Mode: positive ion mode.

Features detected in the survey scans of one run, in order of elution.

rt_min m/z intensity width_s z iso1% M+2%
17.34 554.577 4.3e1 4 - - -
17.34 551.535 3.8e1 22 - - -
17.34 560.525 3.8e1 7 - - -
17.34 510.501 3.4e1 5 - - -
17.34 647.632 3.4e1 5 - - -
17.34 226.955 3.1e1 5 - - -
17.34 521.482 2.5e1 6 - - -
17.34 663.662 2.5e1 4 - - -
17.34 129.991 2.4e1 4 - - -
17.34 496.493 2.4e1 6 - - -
17.34 665.689 2.2e1 3 - - -
17.35 638.655 5.7e1 11 - - -
17.35 644.620 4.5e1 3 - - -
17.35 538.542 4.4e1 4 - - -
17.35 704.695 3.1e1 5 - - -
17.35 158.971 2.4e1 9 - - -
17.35 583.611 2.4e1 3 - - -
17.35 391.297 2.3e1 6 - - -
17.35 782.734 1.6e1 5 - - -
17.35 491.454 1.0e1 3 - - -
17.36 536.523 4.5e1 8 - - -
17.36 637.644 4.3e1 4 - - -
17.36 602.570 4.2e1 8 - - -
17.36 633.609 4.1e1 4 - - -
17.36 572.525 2.7e1 9 - - -
17.37 672.651 3.7e1 4 - - -
17.37 546.501 2.6e1 3 - - -
17.37 498.508 2.6e1 3 - - -
17.37 675.658 2.6e1 5 - - -
17.38 632.610 5.4e1 5 - - -
17.38 605.584 4.6e1 14 - - -
17.38 595.607 4.5e1 6 - - -
17.38 575.420 1.5e1 5 - - -
17.39 579.568 4.4e1 5 - - -
17.39 565.554 3.2e1 4 - - -
17.39 617.595 2.8e1 4 - - -
17.39 587.536 2.7e1 4 - - -
17.39 514.548 1.7e1 9 - - -
17.39 585.633 1.2e1 4 - - -
17.39 607.593 4.5e1 8 - - -
17.39 554.562 4.3e1 3 - - -
17.39 645.610 3.9e1 4 - - -
17.39 586.533 3.5e1 7 - - -
17.39 567.563 3.5e1 8 - - -
17.39 627.567 2.8e1 4 - - -
17.39 718.708 2.6e1 5 - - -
17.39 708.652 2.5e1 5 - - -
17.39 720.756 2.0e1 5 - - -
17.39 717.684 1.8e1 4 - - -
17.39 749.733 1.6e1 5 - - -
17.39 777.574 1.4e1 2 - - -
17.40 690.681 5.5e1 13 - - -
17.40 662.649 5.0e1 3 - - -
17.40 614.557 4.3e1 4 - - -
17.40 563.541 3.7e1 12 - - -
17.40 575.535 3.2e1 4 - - -
17.40 406.342 1.1e1 4 - - -
17.41 182.195 4.0e1 4 - - -
17.41 704.711 3.3e1 8 - - -
17.41 534.509 3.0e1 5 - - -
17.41 631.596 2.8e1 3 - - -
17.41 764.519 1.4e1 4 - - -
17.41 581.471 9.9e0 6 - - -
17.42 526.531 3.2e1 4 - - -
17.42 124.093 1.5e1 7 - - -
17.43 618.605 5.7e1 4 - - -
17.43 650.659 5.5e1 5 - - -
17.43 617.586 3.9e1 6 - - -
17.43 684.641 3.1e1 4 - - -
17.43 535.500 2.4e1 5 - - -
17.43 712.688 2.0e1 6 - - -
17.43 619.427 1.1e1 3 - - -
17.44 676.665 5.3e1 9 - - -
17.44 576.556 5.2e1 8 - - -
17.44 577.562 3.6e1 6 - - -
17.44 629.580 3.2e1 5 - - -
17.44 542.561 2.2e1 5 - - -
17.44 750.716 1.8e1 5 - - -
17.44 529.452 1.3e1 6 - - -
17.44 326.888 1.2e1 5 - - -
17.44 566.576 5.8e1 13 - - -
17.44 564.550 5.5e1 11 - - -
17.44 562.544 4.5e1 8 - - -
17.44 645.623 2.9e1 3 - - -
17.44 102.098 1.5e1 3 - - -
17.44 528.471 1.0e1 3 - - -
17.45 552.563 5.6e1 6 - - -
17.45 593.594 4.8e1 4 - - -
17.45 656.617 3.8e1 9 - - -
17.45 642.608 2.9e1 7 - - -
17.45 685.641 2.7e1 5 - - -
17.45 757.729 1.4e1 5 - - -
17.46 624.636 5.8e1 7 - - -
17.46 554.573 5.3e1 4 - - -
17.46 616.582 4.8e1 16 - - -
17.46 536.524 4.5e1 15 - - -
17.46 665.670 3.2e1 4 - - -
17.46 670.625 3.0e1 4 - - -
17.46 600.554 2.9e1 4 - - -
17.46 523.508 2.4e1 9 - - -
17.46 751.730 1.4e1 5 - - -
17.46 556.596 1.4e1 6 - - -
17.46 527.554 1.2e1 4 - - -
17.47 623.618 4.9e1 3 - - -
17.47 635.629 4.7e1 8 - - -
17.47 510.506 3.3e1 3 - - -
17.47 570.604 2.8e1 8 - - -
17.47 734.732 2.3e1 6 - - -
17.47 355.294 1.9e1 8 - - -
17.47 530.484 1.4e1 4 - - -
17.47 463.413 1.3e1 4 - - -
17.48 644.608 4.3e1 4 - - -
17.48 217.113 2.7e1 21 - - -
17.48 555.547 1.5e1 6 - - -
17.48 777.742 1.4e1 3 - - -
17.48 788.738 1.0e1 3 - - -
17.49 690.699 4.3e1 3 - - -
17.49 540.550 4.2e1 6 - - -
17.49 609.618 3.9e1 5 - - -
17.49 567.568 3.7e1 8 - - -
17.49 522.512 3.5e1 7 - - -
17.49 512.520 3.0e1 8 - - -
17.49 716.713 2.7e1 4 - - -
17.49 721.744 2.3e1 3 - - -
17.49 701.704 1.6e1 5 - - -
17.49 331.219 1.1e1 7 - - -
17.50 568.589 4.9e1 5 - - -
17.50 589.557 4.5e1 14 - - -
17.50 707.723 3.0e1 3 - - -
17.50 520.491 2.5e1 4 - - -
17.50 709.664 1.8e1 3 - - -
17.50 576.549 5.4e1 9 - - -
17.50 582.604 5.2e1 3 - - -
17.50 273.172 4.5e1 10 - - -
17.50 544.491 1.7e1 3 - - -
17.51 618.591 5.3e1 9 - - -
17.51 688.668 4.5e1 12 - - -
17.51 628.580 3.8e1 4 - - -
17.51 537.524 3.3e1 4 - - -
17.51 600.543 3.1e1 5 - - -
17.51 413.288 2.2e1 4 - - -
17.51 712.667 2.1e1 3 - - -
17.51 215.130 1.8e1 8 - - -
17.52 618.602 5.7e1 4 - - -
17.52 664.668 5.6e1 3 - - -
17.52 596.610 5.6e1 11 - - -
17.52 682.654 3.0e1 4 - - -
17.52 598.638 2.5e1 6 - - -
17.52 229.153 1.9e1 7 - - -
17.52 136.026 9.1e0 7 - - -
17.53 602.564 4.8e1 8 - - -
17.53 647.632 3.5e1 4 - - -
17.53 718.700 2.6e1 4 - - -
17.53 517.455 1.4e1 3 - - -
17.54 565.555 4.5e1 9 - - -
17.54 593.585 4.2e1 4 - - -
17.54 698.667 3.0e1 4 - - -
17.54 586.531 2.8e1 5 - - -
17.54 571.494 2.6e1 5 - - -
17.55 578.557 5.6e1 5 - - -
17.55 524.518 3.7e1 6 - - -
17.55 546.491 2.5e1 5 - - -
17.55 736.712 2.1e1 4 - - -
17.55 624.649 4.5e1 5 - - -
17.55 651.652 3.7e1 4 - - -
17.55 686.641 3.5e1 8 - - -
17.55 514.545 1.4e1 4 - - -
17.56 552.558 5.5e1 6 - - -
17.56 560.527 3.2e1 6 - - -
17.56 629.594 3.0e1 4 - - -
17.56 615.571 3.0e1 6 - - -
17.56 506.486 1.7e1 5 - - -
17.56 170.101 1.2e1 7 - - -
17.57 547.516 1.9e1 3 - - -
17.57 619.444 1.5e1 4 - - -
17.58 486.269 1.6e1 10 - - -
17.59 182.197 4.2e1 3 - - -
17.59 655.603 2.2e1 3 - - -
17.59 569.861 1.0e1 4 - - -
17.59 301.168 9.1e0 7 - - -
17.60 105.959 5.3e1 10 - - -
17.60 642.594 3.3e1 4 - - -
17.60 649.661 3.1e1 4 - - -
17.60 542.568 2.6e1 12 - - -
17.60 102.097 1.8e1 6 - - -
17.61 538.540 4.7e1 5 - - -
17.61 273.174 4.5e1 4 - - -
17.61 696.656 3.1e1 5 - - -
17.61 536.512 3.1e1 4 - - -
17.61 669.622 2.5e1 5 - - -
17.61 215.136 2.0e1 6 - - -
17.61 764.761 1.6e1 8 - - -
17.61 745.731 1.2e1 7 - - -
17.61 688.663 4.1e1 4 - - -
17.61 611.642 2.3e1 3 - - -
17.61 683.643 2.1e1 6 - - -
17.62 535.505 2.4e1 4 - - -
17.62 605.905 1.8e1 3 - - -
17.63 129.994 3.2e1 19 - - -
17.63 870.786 2.8e1 4 - - -
